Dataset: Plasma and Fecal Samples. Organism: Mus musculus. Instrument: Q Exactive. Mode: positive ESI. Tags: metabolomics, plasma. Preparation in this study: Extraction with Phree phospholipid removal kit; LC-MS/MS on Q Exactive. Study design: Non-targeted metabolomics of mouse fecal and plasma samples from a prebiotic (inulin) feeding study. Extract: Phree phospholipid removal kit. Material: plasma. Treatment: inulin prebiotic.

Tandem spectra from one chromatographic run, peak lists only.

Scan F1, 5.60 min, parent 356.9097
#	ProductMz	abundance (%)
1	90.9772	100
2	220.9346	96
3	288.9221	43
4	313.7557	3

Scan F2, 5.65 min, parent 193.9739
#	ProductMz	abundance (%)
1	171.0379	100
2	153.0273	84
3	111.9687	62
4	108.9614	28
5	129.9791	25
6	170.9733	23
7	169.0222	18
8	135.0441	17
9	141.9708	14
10	130.0169	13
11	170.9588	12
12	151.0117	12
13	152.9493	11
14	142.9785	10
15	181.0335	8
16	107.9601	8
17	87.0922	6
18	156.9572	3
19	148.0270	3
20	82.9336	3
21	152.9632	3
22	152.9944	3

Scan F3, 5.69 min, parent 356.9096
#	ProductMz	abundance (%)
1	90.9772	100
2	220.9346	88
3	288.9218	41
4	158.9640	2

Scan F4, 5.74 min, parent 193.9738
#	ProductMz	abundance (%)
1	171.0379	100
2	153.0273	91
3	111.9687	59
4	170.9734	30
5	108.9614	28
6	129.9793	28
7	135.0443	23
8	169.0224	20
9	170.9589	14
10	130.0167	13
11	141.9708	12
12	152.9484	11
13	151.0116	11
14	142.9784	10
15	181.0337	7
16	107.9604	6
17	87.0922	6
18	152.9948	5
19	82.9339	4
20	155.0069	4
21	151.9954	3
22	88.9531	3

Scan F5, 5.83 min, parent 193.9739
#	ProductMz	abundance (%)
1	171.0379	100
2	153.0273	90
3	111.9687	72
4	129.9792	31
5	108.9615	31
6	170.9734	23
7	169.0220	21
8	135.0445	20
9	130.0172	14
10	170.9588	14
11	152.9483	13
12	151.0114	13
13	141.9707	12
14	142.9785	10
15	181.0337	9
16	107.9603	8
17	82.9338	6
18	87.0922	6
19	152.9950	5
20	147.9569	4
21	88.9529	4
22	148.0271	3

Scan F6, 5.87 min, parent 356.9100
#	ProductMz	abundance (%)
1	90.9772	100
2	220.9347	85
3	288.9219	35

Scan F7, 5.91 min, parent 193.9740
#	ProductMz	abundance (%)
1	171.0379	100
2	153.0274	78
3	111.9687	70
4	108.9614	28
5	129.9793	23
6	170.9736	20
7	169.0225	17
8	170.9592	16
9	135.0443	14
10	151.0114	12
11	141.9704	12
12	130.0166	11
13	152.9488	9
14	142.9786	9
15	181.0340	6
16	152.9953	5
17	107.9604	5
18	87.0924	4
19	82.9340	4
20	88.9529	3
21	179.0190	2
22	148.0271	2

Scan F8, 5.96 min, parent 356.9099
#	ProductMz	abundance (%)
1	90.9773	100
2	220.9348	79
3	288.9221	37

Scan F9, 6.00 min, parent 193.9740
#	ProductMz	abundance (%)
1	171.0379	100
2	153.0274	95
3	111.9687	74
4	108.9615	30
5	129.9793	29
6	170.9739	26
7	135.0442	22
8	169.0221	19
9	170.9594	17
10	151.0117	17
11	130.0171	17
12	141.9704	14
13	152.9481	14
14	142.9782	13
15	87.0927	8
16	152.9955	6
17	82.9339	6
18	181.0337	6
19	107.9603	4
20	118.9552	4
21	179.0183	4
22	88.9532	3

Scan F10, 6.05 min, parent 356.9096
#	ProductMz	abundance (%)
1	90.9772	100
2	220.9347	85
3	288.9218	36

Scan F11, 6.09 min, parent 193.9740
#	ProductMz	abundance (%)
1	171.0379	100
2	153.0273	90
3	111.9687	74
4	108.9615	31
5	170.9734	30
6	129.9792	26
7	169.0227	20
8	141.9705	19
9	135.0442	17
10	170.9590	15
11	130.0170	13
12	151.0118	13
13	152.9498	11
14	142.9783	10
15	87.0923	8
16	181.0333	8
17	107.9605	7
18	82.9337	6
19	112.0069	4
20	152.9949	4
21	156.9575	3
22	118.9546	3

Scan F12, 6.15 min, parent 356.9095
#	ProductMz	abundance (%)
1	90.9772	100
2	220.9346	80
3	288.9219	37
4	313.7813	2

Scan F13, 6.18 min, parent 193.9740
#	ProductMz	abundance (%)
1	171.0379	100
2	153.0274	90
3	111.9688	70
4	108.9615	33
5	129.9792	31
6	170.9734	23
7	169.0225	21
8	130.0170	20
9	135.0443	17
10	170.9590	16
11	141.9704	15
12	152.9482	11
13	151.0118	10
14	181.0338	9
15	142.9786	9
16	107.9603	8
17	87.0924	6
18	82.9341	5
19	152.9952	5
20	156.9576	4
21	112.0064	3
22	148.0276	3

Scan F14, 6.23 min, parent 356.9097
#	ProductMz	abundance (%)
1	90.9772	100
2	220.9347	89
3	288.9218	38

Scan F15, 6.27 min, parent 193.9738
#	ProductMz	abundance (%)
1	171.0379	100
2	153.0274	81
3	111.9688	79
4	129.9792	30
5	170.9734	29
6	108.9616	28
7	135.0441	21
8	169.0225	16
9	141.9708	15
10	130.0166	14
11	170.9588	14
12	152.9492	9
13	142.9783	9
14	151.0119	9
15	107.9603	7
16	181.0336	7
17	87.0920	6
18	152.9947	6
19	82.9339	4
20	147.9570	3
21	88.9527	3
22	149.0597	3

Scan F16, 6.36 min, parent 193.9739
#	ProductMz	abundance (%)
1	171.0379	100
2	153.0273	89
3	111.9687	78
4	108.9614	32
5	129.9793	31
6	170.9734	27
7	135.0441	22
8	130.0168	19
9	169.0222	17
10	141.9708	17
11	152.9496	13
12	142.9783	13
13	151.0118	13
14	170.9592	12
15	107.9605	8
16	181.0339	8
17	126.1156	6
18	87.0922	5
19	82.9338	4
20	156.9575	4
21	151.9954	3
22	88.9531	3

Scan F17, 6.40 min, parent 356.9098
#	ProductMz	abundance (%)
1	90.9772	100
2	220.9346	88
3	288.9220	39
4	313.7950	3

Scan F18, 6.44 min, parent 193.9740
#	ProductMz	abundance (%)
1	171.0380	100
2	153.0274	92
3	111.9688	81
4	129.9793	31
5	108.9615	23
6	135.0442	23
7	170.9735	22
8	130.0168	19
9	169.0221	19
10	151.0117	15
11	170.9592	14
12	141.9706	14
13	152.9483	12
14	107.9603	9
15	181.0330	6
16	142.9782	6
17	87.0924	5
18	152.9948	5
19	88.9531	4
20	147.9569	4
21	112.0067	4
22	82.9338	4

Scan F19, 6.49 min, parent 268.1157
#	ProductMz	abundance (%)
1	90.9772	100
2	153.0525	45
3	158.9641	35
4	154.0603	20
5	227.0787	13
6	268.1191	5
7	97.0630	4
8	108.0424	4
9	177.9833	4
10	180.1107	3
11	146.0055	3

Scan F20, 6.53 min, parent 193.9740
#	ProductMz	abundance (%)
1	111.9688	100
2	171.0379	96
3	153.0274	85
4	129.9791	39
5	108.9616	31
6	170.9732	26
7	169.0224	21
8	130.0170	20
9	135.0443	19
10	141.9704	16
11	142.9784	12
12	152.9491	12
13	151.0122	11
14	170.9586	9
15	107.9603	8
16	181.0333	7
17	82.9338	5
18	87.0920	4
19	148.0274	4
20	152.9950	4
21	149.0602	4
22	88.9531	3

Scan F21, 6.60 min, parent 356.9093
#	ProductMz	abundance (%)
1	90.9772	100
2	220.9347	90
3	288.9220	39
4	313.7612	3

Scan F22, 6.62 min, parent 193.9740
#	ProductMz	abundance (%)
1	111.9687	100
2	171.0380	89
3	153.0273	75
4	129.9792	37
5	108.9615	33
6	170.9734	29
7	135.0442	25
8	169.0226	20
9	130.0168	16
10	152.9485	16
11	151.0116	14
12	141.9706	13
13	170.9590	13
14	107.9603	9
15	142.9784	8
16	181.0334	8
17	88.9530	5
18	152.9948	4
19	82.9339	4
20	156.9572	3
21	155.0064	3
22	147.9573	3

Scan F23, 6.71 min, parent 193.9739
#	ProductMz	abundance (%)
1	171.0380	100
2	153.0274	91
3	111.9687	87
4	129.9791	41
5	108.9614	28
6	170.9733	28
7	135.0444	24
8	130.0168	20
9	141.9704	18
10	169.0226	17
11	151.0114	16
12	170.9593	14
13	152.9487	12
14	107.9602	9
15	87.0924	8
16	142.9783	7
17	82.9340	6
18	152.9951	5
19	181.0337	5
20	88.9531	5
21	148.0281	4
22	156.9577	3

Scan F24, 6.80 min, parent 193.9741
#	ProductMz	abundance (%)
1	171.0379	100
2	153.0274	84
3	111.9688	82
4	129.9792	38
5	108.9614	29
6	170.9738	23
7	135.0440	22
8	169.0219	17
9	130.0166	15
10	170.9599	15
11	152.9486	14
12	141.9706	13
13	151.0122	13
14	142.9780	11
15	107.9607	9
16	181.0340	8
17	87.0924	7
18	82.9342	5
19	152.9946	4
20	88.9530	4
21	179.0181	3
22	148.0281	3

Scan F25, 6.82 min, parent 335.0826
#	ProductMz	abundance (%)
1	253.0168	100
2	254.0244	69
3	335.0829	30
4	236.0145	24
5	252.9769	4
6	313.7845	3
7	313.7491	3
8	110.0556	2

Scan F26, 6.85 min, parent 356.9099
#	ProductMz	abundance (%)
1	90.9772	100
2	220.9347	80
3	288.9222	38
4	89.0605	2
5	313.7877	2

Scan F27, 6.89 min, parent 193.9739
#	ProductMz	abundance (%)
1	171.0379	100
2	111.9687	83
3	153.0274	80
4	129.9792	41
5	108.9613	33
6	135.0444	26
7	130.0167	20
8	170.9734	19
9	169.0223	19
10	141.9706	18
11	151.0119	15
12	170.9592	14
13	152.9483	11
14	107.9604	8
15	142.9784	8
16	181.0338	7
17	152.9951	6
18	82.9337	6
19	148.0276	4
20	112.0064	3
21	156.9577	3
22	88.9530	3

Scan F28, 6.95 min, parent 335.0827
#	ProductMz	abundance (%)
1	253.0169	100
2	254.0249	66
3	335.0824	25
4	236.0141	24
5	252.9745	3
6	271.0279	2

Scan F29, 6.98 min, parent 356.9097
#	ProductMz	abundance (%)
1	90.9772	100
2	220.9347	81
3	288.9221	36
4	89.0602	3

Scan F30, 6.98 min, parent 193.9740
#	ProductMz	abundance (%)
1	111.9687	100
2	171.0380	98
3	153.0273	95
4	129.9793	38
5	108.9614	29
6	135.0441	25
7	170.9734	22
8	130.0167	21
9	169.0223	18
10	141.9705	18
11	170.9589	16
12	152.9493	14
13	151.0116	14
14	142.9784	11
15	152.9948	9
16	82.9338	8
17	107.9605	8
18	87.0923	7
19	181.0333	7
20	88.9529	4
21	112.0066	4
22	149.0606	3

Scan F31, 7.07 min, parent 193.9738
#	ProductMz	abundance (%)
1	171.0379	100
2	111.9688	95
3	153.0274	84
4	129.9790	35
5	108.9615	33
6	170.9734	30
7	135.0441	26
8	130.0169	20
9	169.0224	20
10	170.9594	17
11	141.9707	14
12	142.9783	11
13	107.9602	11
14	152.9497	11
15	151.0118	10
16	82.9339	7
17	181.0339	7
18	87.0920	6
19	156.9580	5
20	152.9950	5
21	179.0181	3
22	155.9739	3

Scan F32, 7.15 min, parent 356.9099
#	ProductMz	abundance (%)
1	90.9773	100
2	220.9348	92
3	288.9220	44
4	89.0603	2

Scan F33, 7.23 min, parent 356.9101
#	ProductMz	abundance (%)
1	90.9772	100
2	220.9346	81
3	288.9221	39
4	313.7770	2
5	339.2275	2

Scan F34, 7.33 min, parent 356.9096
#	ProductMz	abundance (%)
1	90.9772	100
2	220.9346	80
3	288.9219	34
4	339.2274	3

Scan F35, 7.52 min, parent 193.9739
#	ProductMz	abundance (%)
1	111.9688	100
2	171.0380	92
3	153.0274	72
4	129.9793	46
5	108.9614	33
6	170.9734	27
7	135.0444	26
8	130.0170	20
9	169.0226	16
10	141.9705	13
11	152.9482	13
12	170.9594	11
13	107.9602	10
14	151.0119	10
15	142.9784	10
16	181.0335	7
17	152.9948	6
18	88.9528	5
19	87.0925	4
20	82.9337	4
21	153.0908	4
22	156.9576	4

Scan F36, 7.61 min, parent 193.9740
#	ProductMz	abundance (%)
1	111.9687	100
2	171.0378	85
3	153.0273	70
4	129.9791	40
5	108.9614	34
6	135.0441	26
7	170.9733	23
8	130.0170	19
9	170.9588	17
10	169.0224	17
11	141.9709	15
12	152.9487	13
13	142.9783	9
14	151.0118	8
15	87.0924	6
16	181.0334	6
17	107.9606	6
18	152.9949	6
19	112.0063	5
20	82.9340	5
21	148.0280	5
22	153.0908	4

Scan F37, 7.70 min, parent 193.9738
#	ProductMz	abundance (%)
1	111.9687	100
2	171.0379	67
3	153.0274	58
4	129.9791	38
5	108.9614	31
6	170.9735	24
7	135.0442	23
8	130.0169	17
9	169.0227	16
10	152.9487	14
11	170.9590	14
12	141.9704	12
13	142.9782	12
14	151.0121	11
15	107.9604	7
16	82.9339	6
17	88.9527	5
18	181.0334	5
19	152.9949	5
20	156.9580	4
21	179.0179	3
22	102.0220	3

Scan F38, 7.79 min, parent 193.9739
#	ProductMz	abundance (%)
1	111.9687	100
2	171.0379	75
3	153.0272	63
4	129.9791	41
5	108.9615	28
6	135.0444	25
7	170.9734	24
8	130.0168	20
9	169.0223	16
10	141.9707	14
11	170.9593	14
12	152.9487	11
13	142.9785	10
14	151.0117	9
15	152.9949	9
16	107.9603	8
17	181.0339	7
18	148.0274	5
19	155.9750	4
20	88.9530	4
21	82.9339	4
22	153.0912	3

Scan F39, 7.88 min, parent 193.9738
#	ProductMz	abundance (%)
1	111.9687	100
2	171.0378	73
3	153.0273	67
4	129.9791	43
5	108.9614	33
6	170.9732	26
7	130.0170	26
8	135.0442	25
9	170.9593	17
10	169.0222	16
11	141.9705	12
12	152.9474	12
13	151.0118	10
14	142.9782	9
15	107.9600	9
16	82.9338	7
17	152.9946	5
18	181.0334	5
19	88.9530	5
20	125.9646	4
21	87.0924	3
22	102.0220	3

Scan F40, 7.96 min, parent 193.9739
#	ProductMz	abundance (%)
1	111.9687	100
2	171.0378	72
3	153.0272	61
4	129.9791	46
5	108.9615	31
6	135.0441	26
7	170.9733	22
8	130.0170	20
9	170.9588	14
10	141.9701	13
11	152.9490	12
12	169.0225	12
13	151.0118	10
14	142.9784	9
15	107.9604	7
16	181.0338	6
17	82.9339	6
18	152.9946	6
19	87.0923	4
20	112.0068	4
21	102.0220	4
22	107.0492	3

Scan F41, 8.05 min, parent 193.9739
#	ProductMz	abundance (%)
1	111.9687	100
2	171.0378	69
3	153.0272	56
4	129.9791	39
5	108.9613	35
6	170.9734	25
7	130.0168	25
8	135.0441	23
9	141.9705	16
10	169.0227	14
11	152.9487	14
12	170.9590	13
13	152.9948	8
14	107.9603	8
15	142.9784	7
16	82.9338	7
17	151.0115	7
18	181.0337	5
19	88.9530	3
20	77.0994	3
21	112.0064	3
22	87.0923	3

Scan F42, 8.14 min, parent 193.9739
#	ProductMz	abundance (%)
1	111.9687	100
2	171.0379	58
3	153.0272	49
4	129.9791	36
5	108.9614	25
6	170.9734	24
7	135.0444	21
8	130.0166	16
9	169.0226	13
10	170.9593	12
11	141.9705	10
12	152.9492	10
13	151.0116	10
14	142.9781	9
15	107.9605	5
16	82.9338	4
17	152.9951	4
18	153.0914	4
19	87.0923	3
20	181.0326	3
21	125.9646	3
22	156.9575	3

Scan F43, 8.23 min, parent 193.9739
#	ProductMz	abundance (%)
1	111.9687	100
2	153.0272	62
3	171.0379	62
4	129.9791	38
5	108.9615	29
6	135.0442	20
7	170.9736	19
8	130.0168	15
9	169.0220	13
10	141.9704	12
11	170.9593	11
12	152.9491	10
13	151.0119	7
14	107.9602	6
15	142.9787	6
16	152.9949	5
17	181.0334	4
18	148.0274	4
19	82.9339	4
20	112.0066	3
21	88.9529	3
22	125.9643	3

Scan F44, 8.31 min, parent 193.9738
#	ProductMz	abundance (%)
1	111.9687	100
2	129.9792	45
3	171.0379	45
4	108.9613	35
5	153.0272	34
6	135.0444	24
7	170.9734	19
8	141.9707	17
9	130.0170	16
10	170.9594	16
11	152.9502	12
12	169.0225	10
13	142.9784	8
14	107.9601	7
15	151.0119	6
16	152.9955	6
17	82.9339	5
18	153.0914	5
19	181.0334	4
20	176.1063	4
21	87.0921	4
22	88.9527	3

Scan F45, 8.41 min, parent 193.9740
#	ProductMz	abundance (%)
1	111.9688	100
2	171.0381	58
3	153.0274	48
4	129.9792	42
5	108.9615	32
6	130.0168	21
7	135.0445	21
8	170.9740	21
9	141.9705	15
10	170.9594	14
11	152.9485	11
12	169.0230	10
13	151.0127	8
14	181.0335	6
15	142.9782	5
16	107.9606	5
17	82.9339	4
18	152.9955	4
19	125.9648	4
20	118.9549	3
21	153.0917	3
22	87.0926	3

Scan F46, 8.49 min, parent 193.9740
#	ProductMz	abundance (%)
1	111.9687	100
2	171.0380	51
3	153.0275	46
4	129.9791	36
5	135.0441	27
6	108.9613	25
7	130.0170	20
8	170.9734	20
9	141.9703	12
10	170.9590	11
11	152.9489	10
12	142.9784	8
13	169.0220	8
14	151.0115	7
15	152.9949	7
16	107.9605	5
17	82.9339	4
18	87.0923	3
19	88.9535	3
20	148.0275	3
21	181.0328	3
22	125.9642	3

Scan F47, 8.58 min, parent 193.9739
#	ProductMz	abundance (%)
1	111.9687	100
2	171.0379	57
3	153.0273	46
4	129.9792	40
5	108.9615	32
6	135.0441	30
7	170.9734	23
8	141.9702	18
9	130.0171	14
10	152.9495	13
11	170.9590	13
12	169.0225	12
13	107.9602	7
14	152.9950	7
15	151.0119	6
16	142.9787	5
17	88.9530	5
18	87.0920	5
19	181.0332	4
20	148.0278	4
21	82.9338	3
22	125.9640	3

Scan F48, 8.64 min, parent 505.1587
#	ProductMz	abundance (%)
1	505.1589	100
2	99.0445	25
3	433.1384	17
4	461.1679	5
5	417.1439	3
6	396.0154	2
7	221.9849	2
8	118.8346	2

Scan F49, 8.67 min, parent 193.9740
#	ProductMz	abundance (%)
1	111.9688	100
2	171.0378	55
3	153.0272	45
4	129.9791	41
5	108.9614	24
6	135.0443	22
7	170.9735	19
8	130.0169	19
9	152.9484	14
10	141.9702	12
11	170.9594	10
12	169.0221	9
13	142.9782	9
14	152.9943	5
15	107.9602	5
16	151.0115	5
17	125.9647	5
18	82.9338	5
19	181.0341	5
20	88.9532	3
21	124.9778	3
22	147.9565	3

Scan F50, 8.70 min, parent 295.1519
#	ProductMz	abundance (%)
1	295.1517	100
2	90.9772	33
3	158.9641	14
4	226.9517	3
5	89.0603	3
6	239.0892	3
7	221.1176	2
8	193.1223	2
9	278.2419	1
10	239.1279	1
11	80.9485	1
12	151.0972	1
13	277.2169	1
14	90.0638	1
15	85.0290	1
16	152.0996	1
17	133.1013	1
18	179.1417	1
19	230.9082	1
20	99.0810	1
21	93.0706	1

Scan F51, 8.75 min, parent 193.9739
#	ProductMz	abundance (%)
1	111.9688	100
2	153.0273	50
3	171.0378	49
4	129.9792	46
5	108.9614	30
6	135.0442	23
7	130.0169	22
8	170.9733	21
9	152.9481	13
10	141.9709	12
11	170.9588	11
12	169.0225	11
13	142.9786	8
14	107.9603	7
15	152.9956	5
16	181.0340	5
17	151.0119	5
18	88.9528	3
19	153.0908	3
20	82.9337	3
21	125.9650	3
22	112.0064	3

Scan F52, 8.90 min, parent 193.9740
#	ProductMz	abundance (%)
1	111.9688	100
2	171.0380	48
3	129.9791	40
4	153.0272	35
5	108.9614	28
6	135.0442	21
7	170.9736	16
8	130.0169	14
9	170.9592	10
10	141.9705	10
11	152.9496	10
12	169.0222	9
13	107.9603	8
14	142.9781	7
15	152.9947	6
16	148.0276	5
17	88.9532	4
18	151.0118	4
19	181.0338	3
20	102.0225	3
21	149.0605	3
22	93.9408	2

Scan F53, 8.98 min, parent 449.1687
#	ProductMz	abundance (%)
1	449.1683	100
2	407.1211	12
3	99.0445	11
4	377.1468	4
5	90.9773	4
6	303.1551	3
7	405.1769	3
8	363.1342	3
9	313.7821	2
10	257.8781	2
11	249.2830	2
12	284.0483	2
13	115.9512	2
14	75.0593	2

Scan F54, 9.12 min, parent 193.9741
#	ProductMz	abundance (%)
1	111.9688	100
2	129.9792	40
3	171.0380	39
4	153.0272	36
5	108.9615	35
6	135.0444	29
7	130.0171	24
8	152.9498	14
9	170.9737	12
10	141.9707	11
11	170.9599	11
12	152.9950	10
13	107.9603	9
14	151.0121	7
15	88.9529	7
16	142.9779	7
17	169.0222	7
18	181.0342	4
19	112.0064	4
20	149.0597	3
21	182.1620	3
22	107.0707	3

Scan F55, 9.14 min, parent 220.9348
#	ProductMz	abundance (%)
1	90.9772	100
2	198.0188	41
3	165.0911	13
4	137.0599	10
5	165.0548	9
6	161.0962	6
7	179.1074	5
8	119.0860	4
9	151.0756	4
10	147.0809	3
11	137.0965	3
12	175.1116	3
13	203.1074	3
14	154.0290	3
15	85.0292	3
16	174.9855	2
17	81.0703	2
18	135.0806	2
19	133.8984	2

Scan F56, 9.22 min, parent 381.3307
#	ProductMz	abundance (%)
1	381.3298	100
2	145.0428	17
3	129.0480	11
4	363.3183	7
5	365.2977	3
6	347.2888	3
7	147.0222	2
8	131.0277	2
9	113.0172	1
10	90.9773	1
11	144.0538	1
12	201.2300	1
13	282.3020	1
14	170.8823	1
15	237.0210	1

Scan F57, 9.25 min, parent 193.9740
#	ProductMz	abundance (%)
1	111.9688	100
2	129.9792	40
3	153.0274	36
4	108.9614	35
5	171.0383	34
6	135.0444	29
7	130.0168	24
8	152.9494	14
9	170.9735	14
10	170.9602	13
11	152.9949	12
12	107.9605	10
13	151.0115	6
14	141.9706	6
15	169.0225	5
16	142.9787	5
17	181.0347	5
18	82.9340	4
19	88.9528	4
20	153.0907	4
21	147.1723	3
22	145.1543	3

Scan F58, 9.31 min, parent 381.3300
#	ProductMz	abundance (%)
1	381.3297	100
2	145.0429	15
3	129.0482	13
4	363.3190	7
5	365.2986	3
6	347.2870	3
7	131.0274	2
8	113.0165	1
9	90.9772	1
10	313.8050	1
11	262.7324	1
12	147.0217	1
13	345.7500	1
14	312.0259	1

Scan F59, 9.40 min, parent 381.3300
#	ProductMz	abundance (%)
1	381.3298	100
2	145.0429	16
3	129.0482	12
4	363.3196	6
5	365.2979	4
6	131.0272	2
7	347.2875	2
8	313.7644	1
9	313.7964	1
10	106.0661	1
11	147.0219	1
12	248.7493	1
13	113.0168	1
14	366.7600	1

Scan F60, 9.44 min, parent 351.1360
#	ProductMz	abundance (%)
1	351.1369	100
2	90.9777	14
3	282.9110	5

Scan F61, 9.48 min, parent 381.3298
#	ProductMz	abundance (%)
1	381.3298	100
2	145.0429	15
3	129.0482	12
4	363.3197	7
5	365.2990	3
6	347.2892	2
7	131.0273	2
8	113.0172	1
9	313.8025	1
10	147.0224	1

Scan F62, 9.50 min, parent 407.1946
#	ProductMz	abundance (%)
1	407.1944	100
2	366.1393	37
3	365.1481	20
4	330.0114	8
5	343.1568	6
6	325.1495	3
7	358.2635	3
8	238.8383	3
9	227.0772	3

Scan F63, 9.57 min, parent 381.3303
#	ProductMz	abundance (%)
1	381.3298	100
2	145.0430	15
3	129.0482	11
4	363.3191	6
5	365.2983	4
6	131.0273	2
7	347.2880	2
8	113.0170	1
9	95.0164	1
10	313.8007	1
11	345.2753	1
